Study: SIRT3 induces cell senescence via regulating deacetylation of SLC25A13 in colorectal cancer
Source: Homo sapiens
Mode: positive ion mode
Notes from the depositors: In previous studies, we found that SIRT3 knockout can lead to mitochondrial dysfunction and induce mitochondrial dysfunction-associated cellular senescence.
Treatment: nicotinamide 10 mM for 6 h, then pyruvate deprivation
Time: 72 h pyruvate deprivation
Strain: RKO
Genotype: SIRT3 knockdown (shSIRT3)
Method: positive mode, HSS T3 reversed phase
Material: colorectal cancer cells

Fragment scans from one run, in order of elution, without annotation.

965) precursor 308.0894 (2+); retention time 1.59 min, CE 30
```text
58.996, int 3
76.022, int 81
84.045, int 30
85.048, int 3
116.016, int 11
130.049, int 32
131.053, int 4
142.031, int 5
144.011, int 12
162.021, int 69
163.025, int 3
170.026, int 5
177.033, int 3
179.048, int 100
180.051, int 5
187.053, int 3
215.047, int 4
233.058, int 31
234.062, int 3
245.058, int 7
291.063, int 5
308.089, int 29
```

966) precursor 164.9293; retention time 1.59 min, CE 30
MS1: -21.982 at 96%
```text
62.982, int 17
120.080, int 1
164.929, int 100
```

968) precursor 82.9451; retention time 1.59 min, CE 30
```text
53.003, int 6
55.055, int 31
56.050, int 100
82.945, int 64
```

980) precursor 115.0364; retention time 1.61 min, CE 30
```text
59.050, int 2
70.066, int 100
87.044, int 3
```

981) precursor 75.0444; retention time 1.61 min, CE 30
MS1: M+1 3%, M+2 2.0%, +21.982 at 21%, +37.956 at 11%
```text
57.034, int 25
58.029, int 5
58.037, int 2
58.066, int 4
58.996, int 4
75.044, int 100
```

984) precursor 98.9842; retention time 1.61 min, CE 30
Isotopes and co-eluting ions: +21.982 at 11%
```text
55.055, int 1
79.055, int 2
81.070, int 10
82.074, int 1
98.984, int 100
```

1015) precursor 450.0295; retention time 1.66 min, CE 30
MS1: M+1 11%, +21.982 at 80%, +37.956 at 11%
```text
96.922, int 2
120.003, int 4
164.929, int 9
174.013, int 3
180.903, int 2
189.024, int 3
200.931, int 2
205.985, int 6
214.006, int 4
223.011, int 34
277.021, int 2
301.039, int 8
307.032, int 5
330.072, int 2
334.042, int 5
335.026, int 13
352.053, int 100
353.056, int 10
355.945, int 5
374.035, int 7
390.009, int 4
392.002, int 2
```

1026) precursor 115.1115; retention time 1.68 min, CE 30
```text
59.050, int 3
70.066, int 100
87.044, int 3
```

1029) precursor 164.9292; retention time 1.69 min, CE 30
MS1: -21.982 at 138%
```text
62.982, int 16
108.044, int 1
120.081, int 1
164.929, int 100
```

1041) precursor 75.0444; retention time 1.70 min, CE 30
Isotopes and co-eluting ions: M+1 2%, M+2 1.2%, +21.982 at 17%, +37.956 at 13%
```text
57.034, int 23
58.029, int 4
58.037, int 1
58.066, int 2
58.996, int 2
75.044, int 100
```

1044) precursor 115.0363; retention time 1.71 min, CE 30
```text
59.050, int 2
70.066, int 100
87.044, int 4
```

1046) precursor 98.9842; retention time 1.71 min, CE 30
```text
55.055, int 1
79.055, int 1
81.070, int 8
98.984, int 100
```

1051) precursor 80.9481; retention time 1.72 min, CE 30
```text
53.003, int 3
53.039, int 29
55.055, int 2
63.007, int 6
65.039, int 4
65.994, int 19
66.047, int 4
79.055, int 100
80.948, int 31
```

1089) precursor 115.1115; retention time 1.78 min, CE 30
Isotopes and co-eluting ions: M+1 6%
```text
59.050, int 2
70.066, int 100
87.044, int 3
```

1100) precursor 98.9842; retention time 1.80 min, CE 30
```text
55.055, int 1
79.055, int 2
81.070, int 9
98.984, int 100
```

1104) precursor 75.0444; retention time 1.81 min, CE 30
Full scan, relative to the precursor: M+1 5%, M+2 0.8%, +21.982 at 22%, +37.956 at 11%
```text
57.034, int 20
58.029, int 3
58.037, int 1
58.066, int 2
58.996, int 2
75.044, int 100
```

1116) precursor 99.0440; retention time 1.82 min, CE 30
```text
55.055, int 14
79.055, int 19
81.070, int 100
82.073, int 5
99.044, int 7
```

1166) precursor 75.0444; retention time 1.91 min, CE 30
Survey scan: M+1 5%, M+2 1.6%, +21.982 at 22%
```text
57.034, int 18
58.029, int 3
58.037, int 1
58.066, int 2
58.996, int 1
75.044, int 100
```

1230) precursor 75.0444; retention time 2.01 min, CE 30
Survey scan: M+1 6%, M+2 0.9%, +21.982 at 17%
```text
57.034, int 19
58.029, int 3
58.037, int 1
58.066, int 2
58.996, int 2
75.044, int 100
```

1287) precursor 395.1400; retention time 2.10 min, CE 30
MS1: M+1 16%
```text
112.050, int 100
113.054, int 3
152.056, int 2
244.092, int 9
```

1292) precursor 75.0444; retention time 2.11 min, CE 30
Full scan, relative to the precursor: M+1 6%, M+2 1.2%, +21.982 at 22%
```text
57.034, int 18
58.029, int 3
58.037, int 1
58.066, int 2
58.996, int 2
75.044, int 100
```

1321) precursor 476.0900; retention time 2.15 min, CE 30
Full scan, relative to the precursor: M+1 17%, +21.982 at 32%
```text
112.050, int 5
152.056, int 100
153.061, int 3
```

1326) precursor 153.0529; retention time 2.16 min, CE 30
```text
111.038, int 33
129.049, int 20
135.030, int 82
136.034, int 100
```

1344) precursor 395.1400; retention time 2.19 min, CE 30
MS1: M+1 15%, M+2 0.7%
```text
112.050, int 100
113.054, int 3
152.056, int 2
244.092, int 10
```

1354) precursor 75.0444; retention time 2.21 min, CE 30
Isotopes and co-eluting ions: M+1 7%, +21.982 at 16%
```text
56.965, int 1
57.034, int 22
58.029, int 4
58.037, int 1
58.066, int 3
58.996, int 4
75.044, int 100
```

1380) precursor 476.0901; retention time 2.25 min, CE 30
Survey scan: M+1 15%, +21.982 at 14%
```text
152.056, int 100
153.061, int 4
```

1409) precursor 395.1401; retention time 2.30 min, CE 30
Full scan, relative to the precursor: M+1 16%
```text
112.050, int 100
113.054, int 2
244.092, int 9
```

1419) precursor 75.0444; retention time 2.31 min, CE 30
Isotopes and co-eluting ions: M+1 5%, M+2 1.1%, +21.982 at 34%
```text
57.034, int 20
58.029, int 3
58.037, int 1
58.066, int 2
58.996, int 5
75.044, int 100
```

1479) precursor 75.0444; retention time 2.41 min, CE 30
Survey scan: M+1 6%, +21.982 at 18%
```text
56.965, int 1
57.034, int 20
58.029, int 4
58.037, int 1
58.066, int 2
58.996, int 9
68.734, int 1
75.044, int 100
```

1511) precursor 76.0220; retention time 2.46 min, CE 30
```text
57.988, int 4
58.029, int 25
58.037, int 6
58.066, int 23
58.996, int 100
69.123, int 3
76.022, int 30
```

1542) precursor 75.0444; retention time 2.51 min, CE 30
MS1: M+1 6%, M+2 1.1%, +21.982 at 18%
```text
56.965, int 2
57.034, int 24
58.029, int 5
58.037, int 2
58.066, int 4
58.996, int 21
69.490, int 1
75.044, int 100
```

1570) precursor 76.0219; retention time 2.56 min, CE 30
```text
57.988, int 3
58.029, int 16
58.037, int 6
58.066, int 17
58.996, int 100
68.929, int 4
76.022, int 33
```

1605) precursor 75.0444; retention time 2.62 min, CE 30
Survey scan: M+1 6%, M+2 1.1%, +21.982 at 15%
```text
55.055, int 1
56.965, int 2
57.034, int 20
58.029, int 3
58.037, int 1
58.066, int 2
58.996, int 3
75.044, int 100
```

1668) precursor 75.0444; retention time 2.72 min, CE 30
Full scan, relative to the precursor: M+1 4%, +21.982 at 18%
```text
56.965, int 1
57.034, int 19
58.029, int 3
58.037, int 1
58.066, int 2
58.996, int 1
75.044, int 100
```

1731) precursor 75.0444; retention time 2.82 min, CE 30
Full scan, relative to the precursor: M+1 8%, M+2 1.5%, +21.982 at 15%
```text
56.965, int 1
57.034, int 15
58.029, int 2
58.066, int 2
58.996, int 1
75.044, int 100
```

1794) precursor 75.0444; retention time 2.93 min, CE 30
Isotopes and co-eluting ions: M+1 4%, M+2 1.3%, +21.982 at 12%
```text
56.965, int 1
57.034, int 17
58.029, int 3
58.066, int 2
58.996, int 1
68.055, int 1
68.059, int 1
75.044, int 100
```

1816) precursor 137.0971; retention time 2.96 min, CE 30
```text
94.040, int 71
110.035, int 100
119.035, int 76
```

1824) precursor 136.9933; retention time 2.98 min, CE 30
```text
94.040, int 77
110.035, int 100
119.035, int 93
```

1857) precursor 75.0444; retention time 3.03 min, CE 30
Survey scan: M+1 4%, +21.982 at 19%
```text
56.965, int 1
57.034, int 20
58.029, int 4
58.037, int 1
58.066, int 2
58.996, int 1
68.055, int 1
68.059, int 1
75.044, int 100
```

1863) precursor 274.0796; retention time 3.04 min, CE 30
```text
137.045, int 100
138.049, int 71
139.050, int 3
156.981, int 5
```

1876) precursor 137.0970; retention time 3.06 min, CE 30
```text
94.040, int 67
110.035, int 100
119.035, int 84
```

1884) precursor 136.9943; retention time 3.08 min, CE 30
```text
94.040, int 79
110.035, int 100
119.035, int 100
```

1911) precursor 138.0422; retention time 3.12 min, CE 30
```text
94.040, int 28
95.043, int 83
110.035, int 29
111.038, int 100
120.039, int 91
```

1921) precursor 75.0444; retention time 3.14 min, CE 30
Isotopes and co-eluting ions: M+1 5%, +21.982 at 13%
```text
56.965, int 1
57.034, int 22
58.029, int 4
58.037, int 1
58.066, int 2
75.044, int 100
```

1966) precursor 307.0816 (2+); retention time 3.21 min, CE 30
```text
76.022, int 54
76.040, int 24
84.045, int 92
116.016, int 6
130.049, int 100
131.044, int 5
144.011, int 8
162.021, int 53
177.032, int 21
179.048, int 80
209.004, int 6
211.019, int 5
231.042, int 28
233.058, int 25
235.019, int 16
243.042, int 11
245.058, int 6
257.075, int 7
275.566, int 8
291.063, int 6
298.569, int 5
355.072, int 24
```

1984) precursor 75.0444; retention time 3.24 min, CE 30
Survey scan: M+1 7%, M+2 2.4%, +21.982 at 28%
```text
55.055, int 1
56.965, int 1
57.034, int 19
58.029, int 4
58.037, int 1
58.066, int 2
75.044, int 100
```

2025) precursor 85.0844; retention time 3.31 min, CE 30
```text
53.003, int 5
56.050, int 6
57.034, int 6
57.058, int 25
57.070, int 4
58.066, int 10
67.055, int 8
69.070, int 100
```

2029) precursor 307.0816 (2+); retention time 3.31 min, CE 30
```text
76.022, int 42
76.040, int 24
84.045, int 95
130.049, int 100
131.044, int 7
140.016, int 6
144.011, int 6
162.021, int 38
177.032, int 25
179.048, int 59
209.004, int 5
211.019, int 5
231.042, int 29
233.058, int 18
235.019, int 13
243.043, int 9
245.058, int 5
257.076, int 9
275.566, int 8
298.569, int 5
307.081, int 5
355.072, int 19
```

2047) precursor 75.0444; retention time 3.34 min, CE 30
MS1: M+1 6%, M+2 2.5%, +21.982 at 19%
```text
56.965, int 1
57.034, int 16
58.029, int 3
58.037, int 1
58.066, int 2
75.044, int 100
```

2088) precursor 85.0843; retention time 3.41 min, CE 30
```text
53.003, int 6
56.050, int 6
57.034, int 5
57.058, int 22
58.066, int 9
67.055, int 7
69.070, int 100
```

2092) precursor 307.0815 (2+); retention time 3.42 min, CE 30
```text
76.022, int 25
76.040, int 24
84.045, int 96
130.049, int 100
131.045, int 6
140.016, int 6
142.050, int 5
144.011, int 5
162.021, int 24
177.032, int 24
179.048, int 41
199.070, int 5
209.004, int 5
211.020, int 5
231.042, int 32
233.058, int 12
235.020, int 16
243.042, int 11
257.076, int 8
275.566, int 8
355.073, int 24
409.083, int 5
```

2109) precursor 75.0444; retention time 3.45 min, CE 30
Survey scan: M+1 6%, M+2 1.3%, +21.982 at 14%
```text
56.965, int 1
57.034, int 16
58.029, int 3
58.037, int 1
58.066, int 2
70.001, int 1
75.044, int 100
```

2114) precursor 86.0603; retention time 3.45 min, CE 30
```text
53.003, int 4
56.050, int 5
57.058, int 26
58.066, int 10
69.070, int 100
70.074, int 4
86.060, int 26
```

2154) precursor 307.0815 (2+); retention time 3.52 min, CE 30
```text
76.022, int 21
76.040, int 24
84.045, int 96
130.049, int 100
131.045, int 6
131.052, int 4
140.016, int 6
142.049, int 4
162.021, int 22
177.032, int 23
179.048, int 37
199.070, int 5
209.004, int 5
211.019, int 6
231.042, int 33
233.058, int 10
235.020, int 14
243.042, int 11
257.075, int 8
275.566, int 8
355.072, int 22
409.083, int 5
```

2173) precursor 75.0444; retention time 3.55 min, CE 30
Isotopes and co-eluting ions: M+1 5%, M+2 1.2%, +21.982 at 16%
```text
56.965, int 1
57.034, int 17
58.029, int 3
58.037, int 1
58.066, int 2
75.044, int 100
```

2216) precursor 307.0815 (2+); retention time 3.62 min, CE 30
```text
76.022, int 19
76.040, int 25
84.045, int 98
85.048, int 4
130.049, int 100
131.045, int 7
140.016, int 6
142.049, int 4
162.021, int 19
177.032, int 25
179.048, int 32
199.070, int 4
209.004, int 4
211.020, int 6
231.042, int 34
233.058, int 8
235.019, int 15
243.042, int 10
257.075, int 7
275.566, int 9
355.072, int 21
409.081, int 5
```

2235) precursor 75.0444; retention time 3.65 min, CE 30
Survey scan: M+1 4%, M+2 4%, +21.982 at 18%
```text
56.965, int 1
57.034, int 18
58.029, int 3
58.037, int 1
58.066, int 2
75.044, int 100
```

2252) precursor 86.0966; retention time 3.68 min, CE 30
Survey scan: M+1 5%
```text
53.003, int 14
69.034, int 9
69.070, int 34
86.097, int 100
```

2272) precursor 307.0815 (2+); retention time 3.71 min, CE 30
```text
76.022, int 18
76.040, int 24
84.045, int 100
85.048, int 4
130.049, int 100
131.045, int 7
140.016, int 6
142.049, int 4
162.021, int 20
177.032, int 26
179.048, int 32
209.004, int 5
211.019, int 5
231.042, int 32
233.058, int 8
235.019, int 16
243.042, int 9
257.075, int 9
275.566, int 8
298.568, int 6
355.072, int 25
409.083, int 4
```

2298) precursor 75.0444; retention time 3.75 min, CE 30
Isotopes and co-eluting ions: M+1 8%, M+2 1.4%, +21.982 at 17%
```text
56.965, int 1
57.034, int 15
58.029, int 2
58.037, int 1
58.066, int 1
75.044, int 100
```

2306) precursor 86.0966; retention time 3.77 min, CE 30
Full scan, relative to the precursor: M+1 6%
```text
53.003, int 15
69.034, int 4
69.070, int 35
86.097, int 100
```

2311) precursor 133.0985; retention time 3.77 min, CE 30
```text
86.097, int 26
87.100, int 100
```

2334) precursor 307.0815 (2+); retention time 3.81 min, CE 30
```text
76.022, int 17
76.040, int 26
84.045, int 100
130.049, int 99
131.045, int 7
131.053, int 5
140.016, int 6
162.021, int 17
177.032, int 26
179.048, int 29
199.070, int 6
209.004, int 6
211.020, int 7
231.042, int 32
233.058, int 9
235.019, int 16
243.042, int 10
257.075, int 9
275.566, int 8
298.569, int 6
355.072, int 22
409.083, int 5
```
